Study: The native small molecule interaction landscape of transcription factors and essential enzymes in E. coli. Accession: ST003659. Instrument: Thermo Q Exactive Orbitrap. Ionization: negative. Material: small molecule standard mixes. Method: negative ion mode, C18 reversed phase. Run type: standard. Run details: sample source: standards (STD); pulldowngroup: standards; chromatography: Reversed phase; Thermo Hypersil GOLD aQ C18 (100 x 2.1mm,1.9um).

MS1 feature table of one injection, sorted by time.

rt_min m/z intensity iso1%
0.43 514.962 9.6e4 -
0.43 242.015 9.5e4 -
0.43 186.007 8.3e4 -
0.43 179.034 8.2e4 -
0.43 272.008 7.8e4 -
0.43 500.947 7.6e4 -
0.43 345.976 6.7e4 -
0.43 296.958 6.4e4 -
0.43 300.919 6.4e4 -
0.43 236.932 6.3e4 -
0.43 358.943 6.3e4 -
0.43 296.882 6.2e4 -
0.43 369.026 6.0e4 -
0.43 284.941 5.4e4 -
0.43 315.966 5.2e4 -
0.43 429.946 4.7e4 -
0.43 299.989 4.3e4 -
0.43 218.966 4.2e4 -
0.43 330.947 4.0e4 -
0.43 325.968 3.6e4 -
0.43 388.067 3.3e4 -
0.44 473.918 1.1e5 -
0.44 778.757 1.1e5 -
0.44 606.823 1.1e5 -
0.44 538.830 1.1e5 -
0.44 182.977 1.1e5 -
0.44 178.977 1.0e5 -
0.44 357.994 1.0e5 -
0.44 386.939 1.0e5 -
0.44 311.025 9.7e4 -
0.44 524.935 8.8e4 -
0.44 276.953 7.7e4 -
0.44 486.882 6.9e4 -
0.44 426.916 6.5e4 -
0.44 169.437 6.1e4 -
0.44 414.899 5.8e4 -
0.44 504.861 5.7e4 -
0.44 238.071 5.6e4 -
0.44 441.963 5.2e4 -
0.44 586.919 5.2e4 -
0.44 588.829 5.2e4 -
0.44 406.910 4.9e4 -
0.44 588.850 4.7e4 -
0.44 246.028 4.4e4 -
0.44 294.926 4.4e4 -
0.44 440.932 4.2e4 -
0.44 192.167 4.1e4 -
0.44 590.845 3.9e4 -
0.44 247.962 3.8e4 -
0.44 172.976 3.2e4 -
0.46 472.887 1.1e5 -
0.46 468.927 1.0e5 -
0.46 678.810 9.3e4 -
0.46 762.779 8.3e4 -
0.46 212.971 7.7e4 -
0.46 516.896 7.2e4 -
0.46 226.986 6.4e4 -
0.46 614.863 6.3e4 -
0.46 714.808 5.9e4 -
0.46 310.974 5.7e4 -
0.46 488.901 4.5e4 -
0.46 428.914 4.3e4 -
0.46 792.790 4.1e4 -
0.46 421.864 4.1e4 -
0.46 572.852 3.9e4 -
0.47 409.938 1.1e5 -
0.47 317.999 1.1e5 -
0.47 393.960 9.2e4 -
0.47 264.002 6.3e4 -
0.47 605.910 6.0e4 -
0.49 386.904 1.1e5 -
0.49 217.998 9.8e4 -
0.49 204.018 8.9e4 -
0.49 402.881 8.4e4 -
0.49 347.955 8.2e4 -
0.49 463.934 7.5e4 -
0.49 459.973 6.3e4 -
0.49 621.886 4.0e4 -
0.49 705.857 3.9e4 -
0.49 302.934 3.6e4 -
0.49 575.899 3.1e4 -
0.49 359.956 3.0e4 -
0.51 436.016 1.0e5 -
0.51 679.927 8.9e4 -
0.51 217.036 8.7e4 -
0.51 450.037 8.6e4 -
0.51 500.033 7.5e4 -
0.51 172.993 5.2e4 -
0.51 417.038 4.9e4 -
0.51 328.968 4.6e4 -
0.51 407.992 4.6e4 -
0.51 695.902 4.2e4 -
0.52 534.871 8.6e4 -
0.52 161.947 8.3e4 -
0.52 436.877 5.8e4 -
0.52 275.928 5.1e4 -
0.52 404.034 5.0e4 -
0.52 634.839 4.4e4 -
0.52 524.851 4.2e4 -
0.52 636.835 3.7e4 -
